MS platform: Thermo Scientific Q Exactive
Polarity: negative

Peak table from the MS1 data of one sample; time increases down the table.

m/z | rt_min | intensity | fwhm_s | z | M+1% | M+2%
164.004 | 8.56 | 7.6e5 | 6 | 1 | 10 | -
163.992 | 8.56 | 2.5e5 | 4 | - | - | -
526.167 | 8.56 | 2.2e5 | 18 | - | - | -
164.154 | 8.56 | 2.0e5 | 7 | - | - | -
116.051 | 8.57 | 3.2e5 | 21 | - | - | -
106.041 | 8.58 | 3.1e5 | 5 | - | - | -
163.990 | 8.58 | 2.7e5 | 3 | - | - | -
157.123 | 8.59 | 4.9e5 | 367 | - | - | -
525.665 | 8.59 | 4.3e5 | 18 | 1 | 20 | -
260.060 | 8.59 | 4.0e5 | 27 | - | - | -
164.152 | 8.59 | 2.7e5 | 2 | - | - | -
114.936 | 8.61 | 5.8e5 | 17 | - | - | -
130.136 | 8.62 | 3.2e5 | 2 | - | - | -
222.030 | 8.62 | 2.4e5 | 27 | - | - | -
126.905 | 8.62 | 5.9e5 | 91 | - | - | -
164.153 | 8.62 | 2.8e5 | 2 | - | - | -
164.004 | 8.63 | 8.1e5 | 3 | 1 | 10 | -
130.039 | 8.63 | 4.0e5 | 2 | - | - | -
140.963 | 8.63 | 2.7e5 | 10 | - | - | -
246.075 | 8.64 | 1.4e6 | 28 | 1 | 13 | -
130.134 | 8.64 | 4.8e5 | 2 | - | - | -
141.070 | 8.64 | 2.6e5 | 2 | - | - | -
158.061 | 8.65 | 2.7e5 | 24 | - | - | -
141.071 | 8.66 | 2.4e5 | 3 | - | - | -
112.986 | 8.66 | 1.0e6 | 244 | - | - | -
130.041 | 8.67 | 6.0e5 | 1 | - | - | -
140.965 | 8.67 | 2.4e5 | 3 | - | - | -
126.905 | 8.69 | 5.9e5 | 5 | - | - | -
106.041 | 8.69 | 2.9e5 | 2 | - | - | -
147.045 | 8.69 | 1.6e6 | 28 | - | - | -
164.003 | 8.69 | 6.8e5 | 2 | 1 | 10 | -
130.040 | 8.69 | 6.6e5 | 4 | - | - | -
140.962 | 8.69 | 2.3e5 | 2 | - | - | -
166.078 | 8.70 | 2.5e5 | 26 | - | - | -
204.064 | 8.70 | 3.1e5 | 30 | - | - | -
166.076 | 8.70 | 2.5e5 | 24 | - | - | -
130.134 | 8.71 | 8.6e5 | 3 | - | - | -
164.138 | 8.71 | 7.8e5 | 3 | 1 | 10 | -
106.041 | 8.71 | 3.4e5 | 1 | - | - | -
141.070 | 8.71 | 2.7e5 | 3 | - | - | -
340.034 | 8.72 | 3.3e5 | 25 | - | - | -
126.905 | 8.73 | 6.1e5 | 1 | - | - | -
164.006 | 8.73 | 6.0e5 | 3 | 1 | 9 | -
524.657 | 8.73 | 2.7e5 | 15 | 2 | 48 | -
140.965 | 8.73 | 2.0e5 | 3 | - | - | -
164.139 | 8.74 | 7.5e5 | 5 | - | - | -
130.134 | 8.75 | 1.0e6 | 3 | - | - | -
179.038 | 8.76 | 1.0e6 | 20 | - | - | -
130.039 | 8.76 | 1.0e6 | 2 | - | - | -
501.665 | 8.76 | 2.3e5 | 17 | - | - | -
114.936 | 8.77 | 6.5e5 | 11 | - | - | -
126.905 | 8.78 | 5.9e5 | 2 | - | - | -
87.045 | 8.78 | 5.0e5 | 15 | - | - | -
115.076 | 8.78 | 4.0e5 | 5 | - | - | -
141.070 | 8.78 | 2.7e5 | 2 | - | - | -
132.038 | 8.79 | 2.8e5 | 15 | - | - | -
130.039 | 8.80 | 1.3e6 | 2 | - | - | -
164.004 | 8.80 | 6.0e5 | 2 | 1 | 11 | -
140.963 | 8.80 | 2.6e5 | 2 | - | - | -
114.936 | 8.82 | 6.6e5 | 2 | - | - | -
130.132 | 8.82 | 1.9e5 | 1 | - | - | -
141.070 | 8.83 | 2.8e5 | 3 | - | - | -
126.905 | 8.83 | 5.9e5 | 4 | - | - | -
87.045 | 8.83 | 4.5e5 | 3 | - | - | -
130.042 | 8.84 | 2.6e5 | 1 | - | - | -
130.029 | 8.85 | 5.7e5 | 4 | - | - | -
173.082 | 8.85 | 3.8e5 | 54 | - | - | -
140.963 | 8.86 | 2.6e5 | 3 | - | - | -
130.136 | 8.87 | 1.5e6 | 4 | 1 | 7 | -
115.076 | 8.87 | 4.0e5 | 3 | - | - | -
164.140 | 8.87 | 4.9e5 | 1 | - | - | -
130.038 | 8.87 | 3.2e5 | 2 | - | - | -
126.905 | 8.88 | 6.3e5 | 2 | - | - | -
106.041 | 8.88 | 4.2e5 | 1 | - | - | -
103.040 | 8.90 | 2.8e5 | 7 | - | - | -
242.078 | 8.90 | 4.0e5 | 29 | - | - | -
115.076 | 8.91 | 4.0e5 | 4 | - | - | -
126.905 | 8.91 | 6.4e5 | 6 | - | - | -
130.031 | 8.92 | 7.0e5 | 4 | - | - | -
128.036 | 8.94 | 4.9e5 | 5 | - | - | -
130.145 | 8.95 | 6.5e5 | 2 | - | - | -
114.936 | 8.96 | 6.9e5 | 11 | - | - | -
130.030 | 8.97 | 7.9e5 | 2 | - | - | -
215.129 | 8.97 | 5.3e5 | 25 | - | - | -
130.144 | 8.98 | 7.8e5 | 2 | - | - | -
101.061 | 8.99 | 3.0e5 | 6 | - | - | -
179.038 | 9.00 | 1.0e6 | 26 | - | - | -
130.145 | 9.00 | 6.9e5 | 3 | - | - | -
119.017 | 9.01 | 1.2e6 | 10 | - | - | -
130.030 | 9.01 | 8.9e5 | 4 | - | - | -
188.046 | 9.01 | 2.6e5 | 28 | - | - | -
114.936 | 9.02 | 6.7e5 | 2 | - | - | -
126.905 | 9.02 | 5.8e5 | 3 | - | - | -
170.080 | 9.03 | 4.4e5 | 49 | - | - | -
103.040 | 9.03 | 3.0e5 | 29 | - | - | -
214.070 | 9.03 | 2.2e5 | 42 | - | - | -
306.050 | 9.03 | 6.0e5 | 50 | 1 | 13 | 39
119.017 | 9.04 | 1.2e6 | 1 | - | - | -
226.075 | 9.04 | 7.1e5 | 36 | - | - | -
261.182 | 9.04 | 2.3e5 | 19 | - | - | -
128.036 | 9.05 | 7.1e5 | 7 | - | - | -
87.009 | 9.05 | 6.4e5 | 7 | - | - | -
190.109 | 9.05 | 2.1e5 | 36 | - | - | -
116.935 | 9.06 | 3.5e5 | 13 | - | - | -
283.164 | 9.06 | 3.6e5 | 22 | - | - | -
119.017 | 9.07 | 1.2e6 | 15 | - | - | -
131.084 | 9.07 | 6.3e5 | 53 | - | - | -
201.113 | 9.08 | 5.9e5 | 18 | - | - | -
73.029 | 9.08 | 4.5e5 | 19 | - | - | -
213.094 | 9.08 | 2.7e5 | 47 | - | - | -
132.094 | 9.10 | 3.3e5 | 54 | - | - | -
130.031 | 9.11 | 8.3e5 | 6 | - | - | -
130.145 | 9.11 | 7.4e5 | 2 | - | - | -
115.077 | 9.11 | 3.9e5 | 16 | 1 | 10 | -
116.935 | 9.12 | 3.2e5 | 2 | - | - | -
140.964 | 9.12 | 2.9e5 | 11 | - | - | -
131.035 | 9.14 | 1.6e6 | 4 | - | - | -
87.009 | 9.15 | 6.4e5 | 10 | - | - | -
130.043 | 9.19 | 3.2e5 | 2 | - | - | -
140.962 | 9.19 | 2.6e5 | 4 | - | - | -
126.905 | 9.22 | 5.4e5 | 2 | - | - | -
116.935 | 9.24 | 3.8e5 | 8 | - | - | -
141.070 | 9.24 | 3.2e5 | 7 | - | - | -
130.144 | 9.26 | 6.4e5 | 3 | - | - | -
126.905 | 9.26 | 5.6e5 | 7 | - | - | -
130.030 | 9.27 | 6.6e5 | 2 | - | - | -
140.965 | 9.29 | 3.1e5 | 4 | - | - | -
128.036 | 9.30 | 1.5e6 | 23 | 1 | 6 | -
119.017 | 9.30 | 9.7e5 | 3 | - | - | -
130.145 | 9.35 | 6.6e5 | 2 | - | - | -
119.017 | 9.36 | 9.1e5 | 2 | - | - | -
179.038 | 9.36 | 8.2e5 | 15 | - | - | -
130.143 | 9.36 | 4.8e5 | 4 | - | - | -
73.029 | 9.36 | 3.7e5 | 5 | - | - | -
126.905 | 9.37 | 5.6e5 | 2 | - | - | -
115.077 | 9.38 | 3.5e5 | 19 | - | - | -
130.145 | 9.39 | 6.3e5 | 2 | - | - | -
140.964 | 9.39 | 3.2e5 | 1 | - | - | -
126.905 | 9.40 | 5.3e5 | 4 | - | - | -
140.962 | 9.41 | 2.9e5 | 6 | - | - | -
119.017 | 9.41 | 9.5e5 | 7 | - | - | -
141.070 | 9.41 | 3.4e5 | 5 | - | - | -
106.041 | 9.41 | 2.7e5 | 1 | - | - | -
131.035 | 9.43 | 6.9e5 | 1 | - | - | -
87.009 | 9.43 | 6.5e5 | 10 | - | - | -
140.964 | 9.46 | 3.4e5 | 5 | - | - | -
130.030 | 9.47 | 7.0e5 | 4 | - | - | -
141.069 | 9.47 | 3.0e5 | 2 | - | - | -
141.071 | 9.49 | 3.4e5 | 6 | - | - | -
130.144 | 9.50 | 6.6e5 | 5 | - | - | -
288.077 | 9.51 | 3.8e5 | 49 | 1 | 14 | -
140.964 | 9.51 | 3.5e5 | 4 | - | - | -
223.798 | 9.51 | 2.4e5 | 56 | - | - | -
130.031 | 9.52 | 6.7e5 | 5 | - | - | -
119.017 | 9.52 | 8.8e5 | 5 | - | - | -
136.863 | 9.53 | 6.0e5 | 83 | - | - | -
127.898 | 9.54 | 9.0e5 | 92 | - | - | -
124.984 | 9.54 | 3.3e5 | 81 | - | - | -
141.070 | 9.54 | 3.5e5 | 2 | - | - | -
126.905 | 9.55 | 5.0e5 | 2 | - | - | -
128.036 | 9.55 | 4.8e5 | 4 | - | - | -
119.947 | 9.55 | 3.3e5 | 23 | - | - | -
87.009 | 9.57 | 6.5e5 | 76 | - | - | -
130.145 | 9.57 | 4.9e5 | 1 | - | - | -
119.017 | 9.61 | 8.1e5 | 2 | - | - | -
130.132 | 9.61 | 3.0e5 | 2 | - | - | -
134.865 | 9.62 | 1.5e6 | 71 | - | - | -
130.031 | 9.62 | 5.1e5 | 9 | - | - | -
130.135 | 9.62 | 1.3e6 | 1 | - | - | -
119.017 | 9.63 | 7.4e5 | 1 | - | - | -
130.144 | 9.63 | 4.9e5 | 2 | - | - | -
131.035 | 9.63 | 4.8e5 | 3 | - | - | -
130.029 | 9.63 | 4.5e5 | 2 | - | - | -
179.038 | 9.65 | 6.9e5 | 2 | - | - | -
130.032 | 9.67 | 2.5e5 | 6 | - | - | -
130.135 | 9.68 | 1.1e6 | 5 | - | - | -
119.017 | 9.68 | 6.8e5 | 2 | - | - | -
140.963 | 9.68 | 3.4e5 | 3 | - | - | -
119.017 | 9.70 | 7.0e5 | 5 | - | - | -
106.041 | 9.70 | 2.5e5 | 1 | - | - | -
130.145 | 9.71 | 3.6e5 | 1 | - | - | -
236.971 | 9.71 | 3.1e5 | 40 | - | - | -
234.976 | 9.72 | 7.8e5 | 45 | - | - | -
179.038 | 9.72 | 6.9e5 | 5 | - | - | -
141.071 | 9.72 | 3.7e5 | 4 | - | - | -
143.991 | 9.75 | 2.2e5 | 55 | - | - | -
130.040 | 9.76 | 8.2e5 | 8 | - | - | -
140.964 | 9.76 | 3.8e5 | 8 | - | - | -
130.029 | 9.78 | 2.4e5 | 10 | - | - | -
141.070 | 9.79 | 3.7e5 | 4 | - | - | -
130.146 | 9.79 | 2.2e5 | 5 | - | - | -
201.026 | 9.80 | 7.4e5 | 43 | - | - | -
143.021 | 9.80 | 2.5e5 | 107 | - | - | -
223.020 | 9.80 | 4.4e5 | 60 | - | - | -
115.004 | 9.85 | 2.0e5 | 8 | - | - | -
218.006 | 9.86 | 4.7e5 | 40 | - | - | -
230.047 | 9.87 | 2.6e5 | 18 | - | - | -
140.963 | 9.88 | 3.6e5 | 2 | - | - | -
156.991 | 9.89 | 8.8e5 | 172 | - | - | -
299.006 | 9.89 | 2.8e5 | 29 | - | - | -
106.041 | 9.89 | 3.6e5 | 1 | - | - | -
130.041 | 9.90 | 4.3e5 | 9 | - | - | -
174.992 | 9.92 | 1.4e6 | 30 | 1 | 5 | -
360.072 | 9.92 | 2.8e5 | 9 | - | - | -
337.045 | 9.94 | 7.9e5 | 7 | - | - | -
231.124 | 9.94 | 4.6e5 | 8 | 1 | 15 | -
322.069 | 9.95 | 5.4e5 | 5 | - | - | -
129.019 | 9.95 | 4.5e5 | 10 | - | - | -
130.136 | 9.95 | 3.7e5 | 6 | - | - | -
319.095 | 9.96 | 2.6e5 | 7 | - | - | -
106.041 | 9.96 | 2.5e5 | 2 | - | - | -
142.996 | 9.97 | 4.1e5 | 63 | - | - | -
201.113 | 9.97 | 7.2e5 | 7 | 1 | 13 | -
132.982 | 9.97 | 5.7e5 | 8 | - | - | -
199.098 | 9.97 | 3.0e5 | 7 | - | - | -
213.041 | 9.98 | 5.2e5 | 8 | 1 | 11 | -
259.074 | 9.98 | 4.7e5 | 7 | 1 | 12 | -
259.119 | 9.98 | 3.9e5 | 7 | - | - | -
221.046 | 9.98 | 3.5e5 | 6 | 1 | 13 | -
231.099 | 9.98 | 3.2e5 | 5 | - | - | -
299.092 | 9.98 | 2.3e5 | 6 | - | - | -
217.108 | 9.99 | 1.2e6 | 6 | 1 | 11 | -
187.073 | 9.99 | 6.3e5 | 6 | 1 | 8 | -
229.072 | 9.99 | 6.3e5 | 6 | - | - | -
227.056 | 9.99 | 4.9e5 | 6 | - | - | -
229.108 | 9.99 | 4.8e5 | 5 | - | - | -
287.114 | 9.99 | 3.4e5 | 6 | 1 | 14 | -
105.019 | 9.99 | 3.1e5 | 8 | - | - | -
243.124 | 9.99 | 2.7e5 | 8 | - | - | -
241.072 | 9.99 | 2.4e5 | 6 | - | - | -
289.093 | 9.99 | 2.3e5 | 6 | - | - | -
207.030 | 9.99 | 2.2e5 | 6 | - | - | -
275.114 | 9.99 | 2.0e5 | 7 | - | - | -
157.014 | 9.99 | 4.9e5 | 6 | - | - | -
90.971 | 9.99 | 3.3e5 | 7 | - | - | -
247.119 | 9.99 | 3.0e5 | 6 | - | - | -
197.082 | 9.99 | 2.8e5 | 6 | - | - | -
171.066 | 10.00 | 1.4e6 | 6 | 1 | 10 | -
127.077 | 10.00 | 1.1e6 | 5 | - | - | -
153.019 | 10.00 | 4.6e5 | 5 | - | - | -
245.103 | 10.00 | 4.2e5 | 6 | 1 | 11 | -
116.035 | 10.00 | 3.6e5 | 7 | - | - | -
271.083 | 10.00 | 3.3e5 | 6 | - | - | -
197.009 | 10.00 | 3.0e5 | 5 | - | - | -
159.030 | 10.00 | 9.7e5 | 6 | 1 | 7 | -
125.025 | 10.00 | 2.4e5 | 7 | - | - | -
155.071 | 10.00 | 2.0e5 | 7 | - | - | -
187.098 | 10.01 | 1.5e6 | 6 | 1 | 10 | -
231.088 | 10.01 | 1.2e6 | 6 | 1 | 10 | -
201.077 | 10.01 | 1.0e6 | 11 | 1 | 10 | -
215.093 | 10.01 | 9.3e5 | 7 | - | - | -
243.051 | 10.01 | 6.0e5 | 6 | - | - | -
213.077 | 10.01 | 5.9e5 | 7 | 1 | 12 | -
243.087 | 10.01 | 4.4e5 | 7 | 1 | 13 | -
199.061 | 10.01 | 4.1e5 | 7 | - | - | -
257.067 | 10.01 | 4.1e5 | 6 | - | - | -
245.067 | 10.01 | 3.8e5 | 7 | - | - | -
257.103 | 10.01 | 3.6e5 | 14 | 1 | 14 | -
221.067 | 10.01 | 3.5e5 | 6 | - | - | -
130.134 | 10.01 | 3.3e5 | 5 | - | - | -
103.040 | 10.01 | 2.9e5 | 45 | - | - | -
143.035 | 10.01 | 2.9e5 | 7 | - | - | -
233.103 | 10.01 | 2.9e5 | 6 | - | - | -
181.014 | 10.01 | 2.7e5 | 6 | - | - | -
196.025 | 10.01 | 2.3e5 | 6 | - | - | -
247.083 | 10.01 | 2.3e5 | 7 | - | - | -
227.093 | 10.01 | 1.9e5 | 6 | - | - | -
125.061 | 10.01 | 1.9e5 | 7 | - | - | -
187.025 | 10.01 | 1.5e6 | 6 | 1 | 9 | -
135.030 | 10.01 | 1.2e6 | 12 | - | - | -
217.072 | 10.01 | 1.2e6 | 8 | - | - | -
196.062 | 10.01 | 1.2e6 | 7 | 1 | 9 | -
216.099 | 10.01 | 1.2e6 | 5 | 1 | 10 | -
203.056 | 10.01 | 1.1e6 | 6 | - | - | -
215.056 | 10.01 | 9.1e5 | 7 | 1 | 11 | -
265.083 | 10.01 | 8.5e5 | 5 | 1 | 13 | -
259.082 | 10.01 | 5.6e5 | 7 | 1 | 12 | -
199.969 | 10.01 | 5.0e5 | 8 | - | - | -
99.045 | 10.01 | 4.8e5 | 6 | - | - | -
304.061 | 10.01 | 4.4e5 | 7 | - | - | -
306.041 | 10.01 | 3.9e5 | 5 | - | - | -
241.012 | 10.01 | 3.7e5 | 6 | - | - | -
185.082 | 10.01 | 3.7e5 | 8 | - | - | -
303.109 | 10.01 | 3.6e5 | 6 | 1 | 15 | -
279.095 | 10.01 | 3.1e5 | 6 | - | - | -
307.041 | 10.01 | 2.9e5 | 6 | - | - | -
290.071 | 10.01 | 2.8e5 | 6 | 1 | 18 | -
203.093 | 10.01 | 2.7e5 | 6 | - | - | -
219.051 | 10.01 | 2.6e5 | 6 | - | - | -
320.056 | 10.01 | 2.4e5 | 8 | - | - | -
309.040 | 10.01 | 2.4e5 | 6 | - | - | -
518.102 | 10.01 | 2.4e5 | 7 | - | - | -
271.119 | 10.01 | 2.3e5 | 6 | - | - | -
275.078 | 10.01 | 2.3e5 | 6 | - | - | -
227.068 | 10.01 | 2.3e5 | 6 | - | - | -
292.061 | 10.01 | 2.1e5 | 5 | - | - | -
261.098 | 10.01 | 2.0e5 | 7 | - | - | -
219.088 | 10.01 | 2.0e5 | 6 | - | - | -
200.020 | 10.01 | 1.9e5 | 5 | - | - | -
171.030 | 10.01 | 1.9e5 | 8 | - | - | -
165.040 | 10.02 | 1.1e6 | 12 | - | - | -
127.040 | 10.02 | 4.7e5 | 8 | - | - | -
72.993 | 10.02 | 3.5e5 | 29 | - | - | -
169.087 | 10.02 | 2.0e5 | 9 | - | - | -
152.986 | 10.03 | 8.9e5 | 6 | - | - | -
189.077 | 10.03 | 7.5e5 | 8 | 1 | 10 | -
100.986 | 10.03 | 2.5e5 | 14 | - | - | -
224.024 | 10.04 | 1.5e6 | 6 | - | - | -
217.036 | 10.04 | 8.6e5 | 9 | 1 | 9 | -
254.982 | 10.04 | 5.1e5 | 6 | - | - | -
178.072 | 10.04 | 2.6e5 | 10 | - | - | -
273.098 | 10.04 | 1.2e6 | 7 | 1 | 13 | -
362.103 | 10.04 | 7.9e5 | 6 | 1 | 16 | -
228.088 | 10.04 | 3.7e5 | 7 | - | - | -
350.110 | 10.04 | 2.7e5 | 8 | - | - | -
231.051 | 10.05 | 4.2e5 | 11 | - | - | -
233.067 | 10.07 | 2.4e5 | 15 | - | - | -
157.051 | 10.07 | 8.5e5 | 12 | - | - | -
205.072 | 10.08 | 3.4e5 | 11 | - | - | -
115.077 | 10.09 | 6.6e5 | 27 | 1 | 7 | -
106.041 | 10.10 | 3.9e5 | 1 | - | - | -
360.087 | 10.10 | 2.1e5 | 7 | - | - | -
184.025 | 10.10 | 1.1e6 | 7 | 1 | 9 | -
220.029 | 10.10 | 2.5e5 | 6 | - | - | -
140.035 | 10.11 | 1.2e6 | 7 | - | - | -
144.958 | 10.11 | 5.0e5 | 8 | - | - | -
96.046 | 10.12 | 9.4e5 | 7 | 1 | 6 | -
166.996 | 10.13 | 6.2e5 | 8 | - | - | -
113.061 | 10.13 | 4.3e5 | 8 | - | - | -
102.028 | 10.13 | 3.6e5 | 9 | - | - | -
187.061 | 10.14 | 7.4e5 | 24 | 1 | 11 | -
229.992 | 10.14 | 7.0e5 | 8 | 1 | 7 | -
175.061 | 10.15 | 7.8e5 | 24 | - | - | -
150.040 | 10.15 | 4.8e5 | 16 | - | - | -
259.130 | 10.15 | 2.0e5 | 6 | - | - | -
175.025 | 10.15 | 2.4e5 | 17 | - | - | -
130.041 | 10.17 | 2.6e5 | 7 | - | - | -
253.087 | 10.18 | 7.5e5 | 8 | - | - | -
71.014 | 10.18 | 3.9e5 | 21 | - | - | -
301.130 | 10.18 | 2.1e5 | 43 | 1 | 27 | -
292.011 | 10.19 | 2.1e5 | 8 | - | - | -
164.000 | 10.21 | 2.4e5 | 7 | - | - | -
125.011 | 10.22 | 1.0e6 | 7 | - | - | -
249.022 | 10.22 | 9.0e5 | 5 | - | - | -
179.038 | 10.22 | 8.2e5 | 28 | - | - | -
206.011 | 10.22 | 5.0e5 | 7 | - | - | -
125.007 | 10.22 | 3.7e5 | 7 | - | - | -
271.004 | 10.23 | 9.5e5 | 6 | - | - | -
79.957 | 10.23 | 4.6e5 | 7 | - | - | -
181.966 | 10.23 | 2.0e5 | 9 | - | - | -
125.004 | 10.23 | 1.9e5 | 6 | - | - | -
179.988 | 10.25 | 2.3e5 | 10 | - | - | -
106.041 | 10.25 | 3.6e5 | 2 | - | - | -
180.143 | 10.26 | 3.1e5 | 3 | 1 | 9 | -
327.064 | 10.26 | 2.3e5 | 8 | - | - | -
208.985 | 10.27 | 8.9e5 | 9 | - | - | -
179.990 | 10.27 | 3.2e5 | 7 | 1 | 12 | -
163.040 | 10.28 | 2.5e5 | 24 | - | - | -
130.135 | 10.28 | 2.1e5 | 2 | - | - | -
202.049 | 10.31 | 4.5e5 | 30 | - | - | -
302.046 | 10.31 | 3.6e5 | 15 | - | - | -
130.134 | 10.33 | 2.0e5 | 2 | - | - | -
87.045 | 10.33 | 5.2e5 | 12 | - | - | -
262.070 | 10.34 | 8.0e5 | 26 | - | - | -
265.044 | 10.34 | 2.1e5 | 23 | - | - | -
235.954 | 10.35 | 2.4e5 | 29 | - | - | -
238.025 | 10.35 | 1.9e5 | 27 | - | - | -
179.990 | 10.36 | 2.8e5 | 5 | - | - | -
179.038 | 10.36 | 8.9e5 | 10 | - | - | -
116.032 | 10.36 | 2.6e5 | 2 | - | - | -
116.111 | 10.37 | 2.8e5 | 1 | - | - | -
180.143 | 10.37 | 2.5e5 | 1 | - | - | -
246.047 | 10.40 | 4.9e5 | 9 | 1 | 24 | -
116.032 | 10.42 | 4.1e5 | 2 | - | - | -
116.111 | 10.43 | 4.6e5 | 2 | - | - | -
180.143 | 10.43 | 2.4e5 | 2 | - | - | -
114.936 | 10.44 | 1.2e6 | 102 | - | - | -
116.112 | 10.44 | 4.3e5 | 5 | - | - | -
201.077 | 10.44 | 3.1e5 | 9 | - | - | -
179.991 | 10.45 | 2.3e5 | 2 | - | - | -
116.031 | 10.46 | 5.2e5 | 2 | 1 | 7 | -
85.030 | 10.47 | 3.2e5 | 22 | - | - | -
179.038 | 10.47 | 8.8e5 | 5 | - | - | -
180.143 | 10.47 | 2.2e5 | 3 | - | - | -
116.112 | 10.48 | 5.8e5 | 3 | - | - | -
76.970 | 10.49 | 2.6e5 | 68 | - | - | -
179.038 | 10.50 | 8.8e5 | 3 | - | - | -
106.041 | 10.50 | 3.7e5 | 1 | - | - | -
172.958 | 10.51 | 2.7e5 | 59 | - | - | -
116.031 | 10.52 | 4.3e5 | 3 | - | - | -
180.144 | 10.52 | 2.0e5 | 4 | - | - | -
126.905 | 10.53 | 4.7e5 | 41 | - | - | -
290.089 | 10.53 | 2.1e5 | 9 | 1 | 16 | -
99.045 | 10.54 | 9.1e5 | 11 | - | - | -
116.112 | 10.54 | 7.5e5 | 2 | - | - | -
101.061 | 10.54 | 4.9e5 | 66 | - | - | -
116.034 | 10.54 | 2.7e5 | 2 | - | - | -
179.038 | 10.55 | 9.1e5 | 3 | - | - | -
126.905 | 10.55 | 4.4e5 | 2 | - | - | -
116.119 | 10.55 | 2.8e5 | 3 | - | - | -
